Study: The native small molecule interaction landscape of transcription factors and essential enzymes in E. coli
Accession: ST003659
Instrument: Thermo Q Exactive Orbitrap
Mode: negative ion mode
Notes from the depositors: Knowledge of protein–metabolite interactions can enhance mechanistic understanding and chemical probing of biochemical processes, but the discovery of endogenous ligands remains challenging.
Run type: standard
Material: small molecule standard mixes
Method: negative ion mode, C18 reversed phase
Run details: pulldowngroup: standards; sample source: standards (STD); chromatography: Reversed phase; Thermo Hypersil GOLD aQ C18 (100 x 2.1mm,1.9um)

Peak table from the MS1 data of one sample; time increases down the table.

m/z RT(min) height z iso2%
256.990 1.97 7.7e3 - -
297.080 1.97 7.6e3 - -
265.070 1.97 7.5e3 - -
246.992 1.97 7.3e3 - -
211.001 1.97 5.9e3 - -
216.090 1.99 8.4e4 - -
424.971 1.99 4.5e4 - -
218.095 1.99 3.8e4 - -
377.940 1.99 3.8e4 - -
284.985 1.99 3.7e4 - -
379.937 1.99 3.6e4 - -
249.008 1.99 3.6e4 - -
247.108 1.99 3.6e4 - -
257.049 1.99 3.5e4 - -
263.852 1.99 2.7e4 - -
263.103 1.99 2.3e4 - -
279.066 1.99 2.1e4 - -
454.821 1.99 1.8e4 - -
378.965 1.99 1.6e4 - -
264.980 1.99 1.4e4 - -
398.972 1.99 1.4e4 - -
238.996 1.99 1.2e4 - -
230.882 1.99 1.2e4 - -
381.934 1.99 1.1e4 - -
314.835 1.99 9.4e3 - -
415.071 1.99 9.3e3 - -
272.883 1.99 9.2e3 - -
181.071 1.99 8.1e3 - -
229.882 1.99 7.1e3 - -
288.979 1.99 7.0e3 - -
187.939 1.99 6.3e3 - -
548.797 1.99 5.5e3 - -
233.030 2.01 2.0e4 - -
265.849 2.01 1.7e4 - -
394.938 2.01 1.1e4 - -
269.212 2.01 8.9e3 - -
181.837 2.01 7.8e3 - -
198.939 2.01 7.5e3 - -
284.917 2.01 6.8e3 - -
243.909 2.02 1.1e4 - -
308.844 2.02 8.6e3 - -
414.943 2.02 8.6e3 - -
269.838 2.02 8.0e3 - -
323.866 2.02 7.1e3 - -
200.929 2.04 5.4e3 - -
318.873 2.08 2.8e4 - -
373.867 2.08 8.8e3 - -
252.916 2.08 7.9e3 - -
213.022 2.08 6.1e3 - -
392.852 2.08 5.9e3 - -
371.891 2.08 5.8e3 - -
154.946 2.10 4.8e4 - -
236.991 2.10 1.6e4 - -
221.049 2.10 1.1e4 - -
396.872 2.10 1.0e4 - -
457.820 2.10 9.7e3 - -
249.088 2.10 8.4e3 - -
396.849 2.10 8.2e3 - -
255.087 2.10 7.6e3 - -
266.907 2.10 7.5e3 - -
153.055 2.10 7.3e3 - -
150.947 2.10 7.3e3 - -
223.849 2.10 7.2e3 - -
294.910 2.10 7.2e3 - -
374.846 2.10 7.0e3 - -
236.971 2.10 6.4e3 - -
294.981 2.10 5.6e3 - -
247.072 2.12 1.2e5 - -
160.039 2.12 1.0e5 - -
361.035 2.12 6.5e4 - -
232.075 2.12 6.3e4 - -
233.093 2.12 5.8e4 - -
265.083 2.12 5.2e4 - -
219.077 2.12 4.6e4 - -
159.031 2.12 4.6e4 - -
189.066 2.12 4.1e4 - -
294.073 2.12 3.0e4 - -
213.066 2.12 2.8e4 - -
173.047 2.12 1.5e4 - -
402.840 2.12 1.3e4 - -
226.877 2.12 1.0e4 - -
280.962 2.12 9.9e3 - -
166.833 2.12 9.7e3 - -
244.887 2.12 9.5e3 - -
262.898 2.12 8.9e3 - -
323.885 2.12 8.4e3 - -
425.975 2.12 7.9e3 - -
174.894 2.12 7.5e3 - -
169.833 2.12 6.5e3 - -
410.920 2.12 6.4e3 - -
297.088 2.13 2.8e4 - -
243.087 2.13 1.0e4 - -
244.998 2.13 7.1e3 - -
310.858 2.13 6.6e3 - -
162.967 2.13 5.2e3 - -
270.874 2.15 8.2e3 - -
201.007 2.15 5.8e3 - -
259.905 2.17 8.4e3 - -
296.868 2.17 8.0e3 - -
517.827 2.17 7.8e3 - -
282.892 2.17 7.1e3 - -
314.917 2.17 6.5e3 - -
224.971 2.17 5.6e3 - -
274.072 2.19 6.6e4 - -
309.088 2.19 2.7e4 - -
326.864 2.19 1.9e4 - -
332.845 2.19 7.3e3 - -
230.013 2.19 7.2e3 - -
182.961 2.19 7.0e3 - -
360.840 2.19 6.7e3 - -
387.868 2.19 6.6e3 - -
155.946 2.19 5.8e3 - -
315.040 2.19 5.4e3 - -
235.858 2.19 4.8e3 - -
265.098 2.21 2.0e4 - -
221.851 2.21 7.7e3 - -
532.820 2.21 6.1e3 - -
167.070 2.21 6.0e3 - -
328.898 2.23 1.7e4 - -
458.818 2.23 6.1e3 - -
538.830 2.24 9.5e3 - -
460.793 2.24 8.5e3 - -
284.857 2.24 8.1e3 - -
457.819 2.24 7.8e3 - -
248.936 2.24 7.0e3 - -
166.014 2.24 6.9e3 - -
234.942 2.26 1.0e4 - -
203.092 2.26 8.9e3 - -
269.049 2.28 1.1e4 - -
238.895 2.28 6.5e3 - -
322.887 2.30 1.2e4 - -
548.798 2.30 9.8e3 - -
456.820 2.30 9.7e3 - -
330.894 2.30 9.4e3 - -
170.045 2.30 7.6e3 - -
408.944 2.30 6.8e3 - -
295.889 2.30 6.8e3 - -
188.951 2.30 5.7e3 - -
396.977 2.30 5.7e3 - -
448.865 2.30 5.6e3 - -
419.896 2.32 8.9e3 - -
218.982 2.32 8.8e3 - -
372.869 2.32 7.9e3 - -
158.940 2.32 6.0e3 - -
150.947 2.32 5.8e3 - -
401.967 2.32 5.5e3 - -
260.941 2.34 4.2e4 - -
410.854 2.34 1.2e4 - -
222.077 2.34 7.6e3 - -
486.793 2.36 1.3e4 - -
293.046 2.36 7.9e3 - -
311.096 2.36 7.9e3 - -
366.054 2.36 6.7e3 - -
306.848 2.36 5.7e3 - -
232.085 2.37 6.2e4 - -
160.039 2.37 4.5e4 - -
490.826 2.37 8.2e3 - -
244.163 2.37 7.7e3 - -
270.041 2.37 6.9e3 - -
412.865 2.37 6.6e3 - -
534.819 2.37 6.2e3 - -
162.019 2.39 6.6e4 - -
429.157 2.39 1.3e4 - -
330.966 2.39 6.2e3 - -
236.096 2.41 1.0e5 1 -
277.119 2.41 8.1e4 - -
174.055 2.41 1.4e4 - -
293.124 2.41 6.8e3 - -
273.029 2.41 6.6e3 - -
485.188 2.43 3.2e4 - -
475.159 2.43 2.5e4 - -
241.098 2.43 1.9e4 - -
298.862 2.43 8.7e3 - -
378.836 2.43 8.5e3 - -
530.786 2.43 8.0e3 - -
285.066 2.43 7.3e3 - -
439.182 2.43 7.0e3 - -
312.883 2.43 6.1e3 - -
763.288 2.45 1.6e4 - -
412.851 2.45 1.1e4 - -
367.093 2.45 9.4e3 - -
284.925 2.45 8.6e3 - -
420.892 2.45 7.7e3 - -
261.943 2.45 7.6e3 - -
435.875 2.45 6.9e3 - -
227.165 2.45 6.2e3 - -
254.906 2.45 6.2e3 - -
197.081 2.47 1.3e4 - -
298.943 2.47 1.3e4 - -
312.034 2.47 9.7e3 - -
374.222 2.47 9.3e3 - -
276.054 2.47 9.0e3 - -
151.039 2.47 7.9e3 - -
366.146 2.48 8.6e4 - -
318.930 2.48 1.5e4 - -
239.092 2.48 1.3e4 - -
171.065 2.48 9.2e3 - -
360.869 2.48 8.5e3 - -
258.858 2.48 7.7e3 - -
257.910 2.48 7.4e3 - -
520.856 2.48 6.6e3 - -
409.876 2.48 6.0e3 - -
299.104 2.50 5.8e4 - -
366.984 2.50 1.5e4 - -
366.961 2.50 1.1e4 - -
332.929 2.50 8.4e3 - -
263.938 2.50 6.6e3 - -
335.012 2.52 6.0e4 1 19
340.960 2.52 5.9e4 - -
359.125 2.52 5.7e4 - -
480.947 2.52 5.4e4 - -
215.082 2.52 3.8e4 - -
289.018 2.52 3.4e4 - -
342.957 2.52 2.2e4 - -
228.985 2.52 2.2e4 - -
452.952 2.52 2.1e4 - -
418.976 2.52 1.9e4 - -
454.948 2.52 1.8e4 - -
400.971 2.52 1.5e4 - -
383.870 2.52 1.4e4 - -
464.969 2.52 1.3e4 - -
384.994 2.52 1.3e4 - -
330.932 2.52 1.3e4 - -
381.872 2.52 1.2e4 - -
470.918 2.52 1.0e4 - -
320.956 2.52 9.9e3 - -
474.850 2.52 7.8e3 - -
212.900 2.52 7.6e3 - -
278.070 2.52 6.7e3 - -
157.086 2.54 6.5e4 - -
304.984 2.54 2.6e4 - -
258.978 2.54 1.4e4 - -
354.982 2.54 1.2e4 - -
530.929 2.54 1.0e4 - -
255.088 2.54 9.3e3 - -
317.019 2.54 8.4e3 - -
358.889 2.54 8.4e3 - -
558.779 2.54 7.8e3 - -
530.842 2.54 7.3e3 - -
236.002 2.54 6.2e3 - -
308.141 2.56 9.3e4 - -
307.082 2.56 7.4e4 1 -
306.125 2.56 3.6e4 - -
338.151 2.56 3.0e4 - -
250.120 2.56 1.8e4 - -
235.087 2.56 1.7e4 - -
454.857 2.56 9.4e3 - -
302.067 2.56 8.1e3 - -
295.061 2.56 6.4e3 - -
438.864 2.56 6.2e3 - -
224.972 2.56 6.0e3 - -
329.056 2.58 1.4e4 - -
472.853 2.58 1.2e4 - -
221.851 2.58 7.0e3 - -
366.897 2.58 7.0e3 - -
199.097 2.60 7.1e4 - -
195.040 2.60 6.9e4 - -
155.107 2.60 2.2e4 - -
255.029 2.60 2.2e4 - -
186.113 2.60 1.4e4 - -
348.884 2.60 8.0e3 - -
442.825 2.60 7.3e3 - -
193.050 2.60 6.5e3 - -
323.866 2.60 6.1e3 - -
433.188 2.61 2.2e4 - -
214.909 2.61 2.0e4 - -
250.987 2.61 1.8e4 - -
314.067 2.61 1.7e4 - -
448.865 2.61 8.8e3 - -
584.801 2.61 7.5e3 - -
172.885 2.61 7.3e3 - -
258.135 2.61 7.2e3 - -
186.914 2.61 7.2e3 - -
229.882 2.61 6.7e3 - -
222.925 2.63 1.2e4 - -
216.906 2.63 1.1e4 - -
238.895 2.63 8.8e3 - -
190.851 2.63 7.8e3 - -
652.759 2.63 7.7e3 - -
302.892 2.63 7.3e3 - -
318.908 2.63 6.2e3 - -
196.943 2.65 3.1e4 - -
312.921 2.65 2.7e4 - -
343.159 2.65 1.2e4 - -
506.797 2.65 1.2e4 - -
232.946 2.65 9.5e3 - -
434.220 2.65 9.2e3 - -
387.869 2.65 8.0e3 - -
200.100 2.65 7.9e3 - -
396.849 2.65 7.3e3 - -
636.783 2.65 6.1e3 - -
247.119 2.67 1.3e4 - -
252.073 2.67 1.1e4 - -
538.808 2.67 9.5e3 - -
318.077 2.67 9.0e3 - -
423.872 2.67 8.9e3 - -
325.112 2.67 8.4e3 - -
344.907 2.67 7.9e3 - -
241.933 2.67 7.3e3 - -
235.109 2.69 3.5e4 - -
231.018 2.69 2.0e4 - -
517.827 2.69 8.2e3 - -
520.855 2.69 7.7e3 - -
352.883 2.69 6.5e3 - -
216.095 2.71 1.6e4 - -
301.129 2.71 1.5e4 - -
228.871 2.71 9.3e3 - -
220.026 2.71 8.0e3 - -
226.108 2.72 2.1e4 - -
239.015 2.72 1.9e4 - -
173.024 2.72 1.4e4 - -
246.088 2.72 1.3e4 - -
197.027 2.72 1.1e4 - -
405.071 2.74 1.0e5 1 -
467.149 2.74 4.7e4 - -
167.070 2.74 4.0e4 - -
159.044 2.74 3.4e4 - -
158.036 2.74 2.6e4 - -
343.101 2.74 2.4e4 - -
275.114 2.74 1.9e4 - -
520.113 2.74 1.7e4 - -
273.029 2.74 1.4e4 - -
315.040 2.74 1.4e4 - -
395.043 2.74 1.3e4 - -
218.974 2.74 1.2e4 - -
189.076 2.74 1.0e4 - -
247.985 2.74 9.8e3 - -
369.301 2.74 7.3e3 - -
191.918 2.74 7.0e3 - -
373.951 2.76 8.6e4 1 -
215.998 2.76 7.5e4 - -
259.965 2.76 3.1e4 - -
242.963 2.76 2.8e4 - -
393.958 2.76 2.5e4 - -
420.960 2.76 2.3e4 - -
345.956 2.76 2.1e4 - -
249.936 2.76 2.0e4 - -
286.084 2.76 1.9e4 - -
186.992 2.76 1.6e4 - -
269.941 2.76 1.6e4 - -
221.910 2.76 1.5e4 - -
215.975 2.76 1.4e4 - -
345.050 2.76 1.4e4 - -
293.991 2.76 1.4e4 - -
377.980 2.76 1.3e4 - -
179.070 2.76 1.3e4 - -
487.929 2.76 1.2e4 - -
182.021 2.76 1.1e4 - -
441.938 2.76 1.1e4 - -
344.045 2.76 1.0e4 - -
202.116 2.76 9.8e3 - -
251.974 2.76 9.5e3 - -
219.983 2.76 9.0e3 - -
358.976 2.76 8.1e3 - -
201.008 2.76 6.6e3 - -
405.041 2.78 5.6e4 - -
233.964 2.78 5.3e4 - -
269.025 2.78 2.1e4 - -
355.094 2.78 1.7e4 - -
395.012 2.78 1.7e4 - -
359.035 2.78 1.2e4 - -
553.891 2.78 1.1e4 - -
251.937 2.78 1.0e4 - -
477.909 2.78 7.3e3 - -
183.102 2.80 1.1e5 1 -
279.969 2.80 8.1e4 - -
271.109 2.80 4.9e4 - -
228.027 2.80 4.7e4 - -
389.923 2.80 1.7e4 - -
391.962 2.80 1.5e4 - -
309.948 2.80 1.2e4 - -
291.145 2.80 1.0e4 - -
159.986 2.80 9.2e3 - -
228.015 2.82 7.9e4 1 28
274.021 2.82 1.9e4 - -
274.058 2.82 1.5e4 - -
549.914 2.82 9.0e3 - -
159.102 2.84 2.8e4 - -
217.998 2.84 2.6e4 - -
289.129 2.84 2.1e4 - -
311.981 2.84 1.9e4 - -
313.061 2.84 1.5e4 - -
203.128 2.84 1.3e4 - -
503.908 2.84 1.2e4 - -
287.045 2.84 1.1e4 - -
182.988 2.85 9.8e4 - -
259.119 2.85 6.5e4 - -
241.098 2.85 4.7e4 - -
413.073 2.85 4.4e4 1 -
357.973 2.85 4.0e4 - -
200.020 2.85 3.5e4 - -
497.335 2.85 3.1e4 - -
279.099 2.85 3.1e4 - -
235.961 2.85 1.7e4 - -
453.961 2.85 1.4e4 - -
343.159 2.85 1.3e4 - -
406.044 2.85 1.2e4 - -
523.915 2.85 1.2e4 - -
264.935 2.85 1.0e4 - -
217.001 2.85 1.0e4 - -
